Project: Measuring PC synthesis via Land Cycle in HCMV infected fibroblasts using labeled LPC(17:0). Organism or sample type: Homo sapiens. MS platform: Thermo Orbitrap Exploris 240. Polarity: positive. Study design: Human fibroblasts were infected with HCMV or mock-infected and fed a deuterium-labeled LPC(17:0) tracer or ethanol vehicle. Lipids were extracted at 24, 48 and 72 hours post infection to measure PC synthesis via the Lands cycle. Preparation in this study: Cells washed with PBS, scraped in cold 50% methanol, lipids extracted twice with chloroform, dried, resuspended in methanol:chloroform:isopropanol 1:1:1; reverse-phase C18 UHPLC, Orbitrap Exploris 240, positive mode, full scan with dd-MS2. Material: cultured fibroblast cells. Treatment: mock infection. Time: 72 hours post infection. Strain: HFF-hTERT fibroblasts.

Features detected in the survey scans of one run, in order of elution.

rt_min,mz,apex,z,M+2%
27.06,790.5584,8.1e4,-,-
27.06,540.5543,5.5e4,-,-
27.14,286.3013,2.1e5,-,-
27.14,702.2126,1.1e5,1,44
27.16,483.3468,1.8e5,1,-
27.16,397.3311,1.0e5,-,-
27.17,399.1778,4.7e5,-,-
27.17,567.5821,1.1e5,1,-
27.17,363.2529,5.1e4,-,-
27.17,420.2187,4.7e4,-,-
27.18,209.1172,2.9e5,-,-
27.18,489.4152,5.2e4,-,-
27.20,419.2427,7.5e4,-,-
27.21,342.3082,5.6e4,-,-
27.21,437.3237,5.5e4,-,-
27.22,381.2975,3.6e5,1,-
27.22,377.2151,1.0e5,-,-
27.24,306.2766,5.5e5,1,-
27.24,310.3103,8.1e4,-,-
27.25,359.3155,1.4e5,-,-
27.25,492.4259,4.8e4,-,-
27.27,341.3049,2.4e5,-,-
27.27,490.2280,7.4e4,-,-
27.28,642.5664,7.8e4,1,-
27.28,559.4760,5.2e4,-,-
27.32,776.2315,1.1e5,1,44
27.32,424.2175,6.5e4,-,-
27.36,397.2915,6.9e4,-,-
27.39,441.2247,3.3e5,1,-
27.39,404.2068,1.3e5,-,-
27.39,497.3816,5.0e4,-,-
27.40,670.5977,5.6e4,-,-
27.42,279.1590,5.8e5,-,-
27.42,464.3733,2.3e5,1,-
27.42,381.1672,1.7e5,-,-
27.42,435.3217,1.6e5,1,-
27.42,425.3624,8.0e4,-,-
27.42,474.3788,5.6e4,-,-
27.43,450.3577,5.7e5,1,-
27.43,376.2118,3.8e5,-,-
27.43,490.3890,1.8e5,1,-
27.43,558.4726,1.4e5,-,-
27.43,363.1566,7.5e4,-,-
27.44,469.2195,6.1e4,-,-
27.46,803.5422,3.2e5,1,20
27.46,429.2400,2.5e5,1,-
27.46,427.1726,8.2e4,-,-
27.46,372.3190,5.8e4,-,-
27.46,440.3021,5.1e4,-,-
27.47,400.1811,1.1e5,-,-
27.47,395.2257,1.0e5,-,-
27.47,280.1623,9.4e4,-,-
27.47,798.5869,9.0e4,-,-
27.47,700.2515,5.2e4,-,-
27.48,472.4359,7.2e4,1,-
27.48,465.3549,6.2e4,-,-
27.48,409.1621,4.9e4,-,-
27.48,761.5875,4.7e4,-,-
27.50,371.3155,2.2e5,-,-
27.50,614.5351,1.0e5,1,-
27.50,261.1484,7.2e4,-,-
27.50,531.4449,5.7e4,-,-
27.51,312.3260,2.6e5,1,-
27.51,402.2083,6.5e4,-,-
27.51,393.2974,5.0e4,-,-
27.53,436.2693,3.2e5,-,-
27.53,489.2246,2.1e5,-,-
27.55,934.6387,1.4e5,1,19
27.55,439.4621,1.3e5,-,-
27.55,850.2498,9.1e4,1,50
27.57,321.3150,1.0e5,1,-
27.57,546.4880,6.7e4,1,-
27.58,360.3236,2.7e5,1,-
27.59,590.4333,6.2e4,1,-
27.61,489.3128,2.7e5,1,-
27.61,530.4415,1.3e5,-,-
27.64,535.3969,6.3e4,1,-
27.64,563.4280,5.6e4,-,-
27.69,366.3730,3.4e5,1,-
27.70,520.4361,2.0e5,-,-
27.72,419.3156,4.1e5,1,-
27.75,441.2976,2.0e5,1,-
27.75,369.2999,1.7e5,1,-
27.75,341.2685,1.2e5,1,-
27.75,521.4394,7.7e4,1,-
27.76,502.4103,5.2e5,1,5
27.76,586.5041,2.6e5,1,7
27.76,507.3656,2.5e5,1,7
28.35,235.1692,1.1e5,-,-
28.55,235.1692,1.2e5,-,-
29.20,235.1692,1.2e5,-,-
